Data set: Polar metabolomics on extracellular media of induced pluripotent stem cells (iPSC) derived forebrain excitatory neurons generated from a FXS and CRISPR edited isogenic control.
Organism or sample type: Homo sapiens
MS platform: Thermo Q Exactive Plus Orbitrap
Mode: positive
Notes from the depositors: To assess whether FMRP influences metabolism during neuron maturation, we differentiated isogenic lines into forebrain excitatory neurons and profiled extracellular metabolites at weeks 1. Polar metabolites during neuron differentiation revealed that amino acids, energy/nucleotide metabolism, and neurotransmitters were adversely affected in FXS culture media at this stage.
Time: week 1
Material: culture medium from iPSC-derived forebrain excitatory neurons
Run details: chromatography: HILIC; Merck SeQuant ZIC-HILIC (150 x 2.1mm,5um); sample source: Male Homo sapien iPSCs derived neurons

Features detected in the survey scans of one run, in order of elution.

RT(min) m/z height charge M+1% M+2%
15.95 221.932 2.2e4 - - -
15.95 183.113 1.7e4 - - -
15.97 118.074 2.8e4 - - -
15.97 282.933 2.3e4 - - -
15.97 120.093 1.9e4 - - -
15.97 240.170 1.6e4 - - -
16.00 118.092 4.2e4 - - -
16.00 214.981 2.2e4 - - -
16.00 175.144 2.2e4 - - -
16.00 97.065 2.0e4 - - -
16.00 206.117 1.9e4 - - -
16.00 178.086 1.6e4 - - -
16.02 291.068 2.5e4 - - -
16.02 216.123 2.4e4 - - -
16.02 196.133 2.1e4 - - -
16.02 164.120 2.0e4 - - -
16.02 260.925 1.9e4 - - -
16.02 290.034 1.9e4 - - -
16.07 118.082 5.5e4 - - -
16.07 146.137 2.7e4 - - -
16.07 238.144 2.2e4 - - -
16.07 118.099 1.6e4 - - -
16.09 118.074 2.6e4 - - -
16.09 125.986 2.4e4 - - -
16.09 156.149 2.3e4 - - -
16.09 200.165 2.3e4 - - -
16.09 89.073 2.1e4 - - -
16.09 116.075 2.1e4 - - -
16.12 88.079 3.3e4 - - -
16.12 212.033 1.9e4 - - -
16.14 199.170 2.6e4 - - -
16.17 188.107 2.5e4 - - -
16.17 137.107 2.5e4 - - -
16.17 251.200 2.1e4 - - -
16.19 176.107 2.5e4 - - -
16.19 133.086 2.2e4 - - -
16.19 252.159 2.2e4 - - -
16.19 105.074 2.0e4 - - -
16.19 684.203 1.9e4 - - -
16.19 203.107 1.8e4 - - -
16.22 95.061 4.2e5 - - -
16.22 297.960 2.3e4 - - -
16.22 87.045 2.2e4 - - -
16.24 120.056 1.9e4 - - -
16.26 214.981 2.2e4 - - -
16.29 187.108 2.5e4 - - -
16.29 147.068 1.8e4 - - -
16.34 146.154 2.6e4 - - -
16.34 178.086 2.2e4 - - -
16.36 190.134 2.3e4 - - -
16.36 146.137 1.8e4 - - -
16.39 137.082 2.4e4 - - -
16.39 164.115 1.7e4 - - -
